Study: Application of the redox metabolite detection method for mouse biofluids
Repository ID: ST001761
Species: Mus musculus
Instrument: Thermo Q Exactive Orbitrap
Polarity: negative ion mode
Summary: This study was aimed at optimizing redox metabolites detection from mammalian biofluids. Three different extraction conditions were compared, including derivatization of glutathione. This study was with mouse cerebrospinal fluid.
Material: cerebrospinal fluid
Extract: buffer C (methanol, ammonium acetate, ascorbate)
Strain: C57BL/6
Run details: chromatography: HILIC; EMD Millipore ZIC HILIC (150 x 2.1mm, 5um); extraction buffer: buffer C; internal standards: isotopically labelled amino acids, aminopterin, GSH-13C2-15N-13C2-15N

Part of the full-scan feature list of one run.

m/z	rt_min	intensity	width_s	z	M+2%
353.090	8.70	1.1e5	10	-	-
378.073	8.70	3.2e4	11	-	-
361.008	8.70	1.9e4	15	-	-
379.069	8.70	1.2e5	15	-	-
217.030	8.70	9.5e4	17	-	-
394.966	8.70	6.9e4	6	-	-
353.073	8.70	6.8e4	12	-	-
401.058	8.70	5.5e4	16	-	-
127.004	8.70	5.1e4	6	-	-
149.046	8.70	3.8e4	15	-	-
435.078	8.70	3.0e4	9	-	-
203.020	8.70	2.8e4	12	-	-
236.005	8.70	2.8e4	19	-	-
282.033	8.70	2.4e4	11	-	-
112.040	8.70	2.3e4	17	-	-
212.018	8.70	2.0e4	14	-	-
216.036	8.70	1.9e4	14	-	-
311.062	8.70	1.8e4	9	-	-
357.068	8.73	7.0e4	11	-	-
187.022	8.73	6.9e4	14	-	-
141.017	8.73	4.5e4	21	-	-
144.030	8.73	4.3e4	29	-	-
153.017	8.73	4.0e4	15	-	-
352.094	8.73	3.6e4	9	-	-
134.047	8.73	3.5e4	20	-	-
116.035	8.73	3.2e4	42	-	-
111.045	8.73	2.7e4	9	-	-
249.171	8.73	2.1e4	8	-	-
182.964	8.73	2.0e4	9	-	-
293.052	8.73	1.9e4	12	-	-
224.028	8.73	1.8e4	6	-	-
118.051	8.75	1.2e5	15	-	-
123.061	8.75	6.1e4	17	-	-
269.014	8.75	3.6e4	9	-	-
137.967	8.75	3.0e4	24	-	-
239.202	8.75	2.6e4	8	-	-
137.941	8.75	2.0e4	35	-	-
354.094	8.75	1.8e4	8	-	-
251.165	8.75	1.8e4	12	-	-
105.936	8.75	1.6e4	6	-	-
96.985	8.78	3.7e4	11	-	-
159.066	8.78	3.4e4	27	-	-
133.066	8.78	2.4e4	36	-	-
388.026	8.80	2.0e4	8	-	-
191.039	8.80	3.0e4	32	-	-
233.191	8.80	2.5e4	4	-	-
276.992	8.80	2.4e4	6	-	-
74.994	8.80	2.2e4	8	-	-
265.056	8.80	2.1e4	9	-	-
205.053	8.80	2.0e4	20	-	-
265.164	8.80	1.9e4	24	-	-
232.983	8.82	2.0e4	6	-	-
395.021	8.83	1.2e5	9	1	-
363.055	8.83	7.0e4	7	1	57
194.991	8.83	6.9e4	30	-	-
615.183	8.83	5.7e4	9	-	-
348.063	8.83	5.1e4	9	-	-
220.147	8.83	3.5e4	6	-	-
241.145	8.83	3.1e4	21	-	-
395.009	8.83	2.4e4	4	-	-
257.028	8.83	2.1e4	3	-	-
346.047	8.83	1.7e4	10	-	-
323.062	8.83	1.6e4	6	-	-
327.034	8.85	1.0e5	9	1	-
371.024	8.85	5.0e4	9	-	-
637.165	8.85	3.8e4	8	-	-
593.035	8.85	1.9e4	6	-	-
196.984	8.85	1.3e5	157	-	-
148.033	8.85	1.2e5	29	-	-
74.991	8.85	8.8e4	155	-	-
133.087	8.85	7.1e4	152	-	-
366.068	8.85	4.5e4	9	-	-
102.028	8.85	3.6e4	17	-	-
356.976	8.85	2.9e4	9	-	-
345.044	8.85	2.7e4	8	-	-
299.044	8.85	2.4e4	4	-	-
266.151	8.85	2.2e4	12	-	-
586.042	8.85	2.2e4	5	-	-
408.060	8.85	1.9e4	6	-	-
561.069	8.85	1.9e4	6	-	-
380.073	8.85	1.9e4	16	-	-
297.023	8.85	1.8e4	4	-	-
309.174	8.85	1.8e4	36	-	-
278.998	8.88	1.4e5	12	-	-
389.034	8.88	1.4e5	11	1	-
587.048	8.88	7.9e4	6	-	-
407.045	8.88	5.8e4	9	-	-
409.044	8.88	5.0e4	4	-	-
362.078	8.88	4.5e4	10	-	-
298.046	8.88	4.2e4	6	-	-
319.048	8.88	4.1e4	9	-	-
242.221	8.88	3.9e4	4	-	-
394.063	8.88	3.6e4	9	-	-
616.185	8.88	3.4e4	4	-	-
257.239	8.88	3.2e4	4	-	-
377.042	8.88	3.1e4	10	-	-
391.011	8.88	2.6e4	22	-	-
261.149	8.90	1.3e5	9	-	-
769.070	8.90	1.3e5	7	-	-
223.028	8.90	1.2e5	36	-	-
86.000	8.90	1.1e5	4	-	-
357.027	8.90	9.0e4	9	-	-
371.067	8.90	8.0e4	4	-	-
278.002	8.90	7.5e4	7	-	-
382.063	8.90	6.8e4	12	-	-
374.054	8.90	6.7e4	6	-	-
564.028	8.90	6.3e4	4	-	-
305.052	8.90	5.3e4	12	-	-
380.029	8.90	3.8e4	6	-	-
453.015	8.90	3.5e4	4	-	-
394.052	8.90	3.5e4	30	-	-
356.031	8.93	6.5e4	4	-	-
326.188	8.93	6.2e4	7	-	-
366.041	8.93	5.6e4	4	-	-
533.058	8.95	1.1e5	4	-	-
237.125	8.95	9.3e4	4	-	-
347.043	8.95	9.2e4	10	-	-
469.212	8.95	8.7e4	4	1	-
534.077	8.95	8.3e4	4	-	-
335.043	8.97	6.6e4	4	-	-
363.038	8.97	4.8e4	6	-	-
516.235	8.97	1.8e4	24	-	-
228.205	8.98	1.1e5	4	-	-
389.003	8.98	9.8e4	6	-	-
392.052	9.00	9.6e4	12	-	-
601.021	9.00	1.9e4	33	-	-
390.049	9.00	1.1e5	4	-	-
392.065	9.00	9.3e4	4	-	-
376.005	9.00	9.2e4	15	-	-
488.204	9.02	2.5e4	33	-	-
282.252	9.03	1.4e5	7	-	-
349.041	9.03	1.1e5	4	-	-
587.028	9.05	1.4e5	6	-	-
249.149	9.05	1.3e5	4	-	-
373.029	9.05	1.2e5	19	-	-
579.039	9.05	1.2e5	4	-	-
532.062	9.07	2.4e4	6	-	-
330.980	9.07	2.0e4	28	-	-
542.064	9.07	1.9e4	24	-	-
357.028	9.08	1.4e5	4	-	-
322.022	9.08	1.3e5	4	-	-
487.201	9.08	1.2e5	27	-	-
351.039	9.10	4.4e4	15	-	-
419.010	9.10	2.9e4	24	-	-
351.086	9.10	2.3e4	18	-	-
594.999	9.10	1.9e4	16	-	-
452.980	9.12	2.3e4	18	-	-
520.035	9.15	2.5e4	18	-	-
550.061	9.15	1.2e5	4	-	-
351.035	9.17	6.1e4	21	-	-
502.220	9.17	2.5e4	30	-	-
374.053	9.18	1.2e5	4	-	-
359.020	9.19	4.2e4	25	-	-
359.024	9.19	3.7e4	22	-	-
362.050	9.22	2.3e4	28	-	-
570.046	9.25	1.4e5	15	-	-
332.062	9.25	8.3e4	4	-	-
369.057	9.27	1.1e5	4	-	-
371.066	9.27	6.9e4	4	-	-
102.020	9.30	1.4e5	15	-	-
297.153	9.30	6.6e4	4	-	-
473.185	9.30	5.8e4	4	-	-
394.014	9.30	5.7e4	4	-	-
390.016	9.32	6.2e4	6	-	-
351.075	9.32	2.3e4	6	-	-
438.023	9.32	1.7e4	30	-	-
103.004	9.32	1.3e5	10	-	-
262.153	9.32	6.0e4	4	-	-
298.047	9.32	5.4e4	4	-	-
277.056	9.32	4.5e4	4	-	-
374.054	9.35	1.1e5	6	-	-
376.041	9.35	9.1e4	15	-	-
335.043	9.35	6.5e4	4	-	-
93.019	9.35	5.3e4	7	-	-
363.038	9.35	4.7e4	3	-	-
265.083	9.35	4.3e4	11	-	-
339.057	9.37	6.9e4	17	-	-
347.043	9.37	5.1e4	6	-	-
96.977	9.37	1.2e5	17	-	-
386.066	9.37	8.8e4	3	-	-
249.150	9.37	7.0e4	102	1	-
228.205	9.37	6.3e4	6	-	-
366.068	9.37	3.9e4	14	-	-
409.008	9.37	2.6e4	4	-	-
278.002	9.40	5.6e4	9	-	-
305.052	9.40	4.1e4	15	-	-
167.044	9.40	3.8e4	6	-	-
573.058	9.40	3.6e4	35	-	-
395.009	9.40	2.8e4	4	-	-
573.029	9.40	2.5e4	18	-	-
459.002	9.40	2.3e4	6	-	-
346.047	9.40	2.1e4	7	-	-
394.965	9.42	1.3e5	6	-	-
587.049	9.42	1.2e5	12	1	-
261.149	9.42	1.2e5	6	-	-
349.042	9.42	1.1e5	22	-	-
407.045	9.42	6.5e4	12	-	-
149.010	9.42	5.1e4	47	-	-
298.047	9.42	4.1e4	8	-	-
317.032	9.42	4.0e4	7	-	-
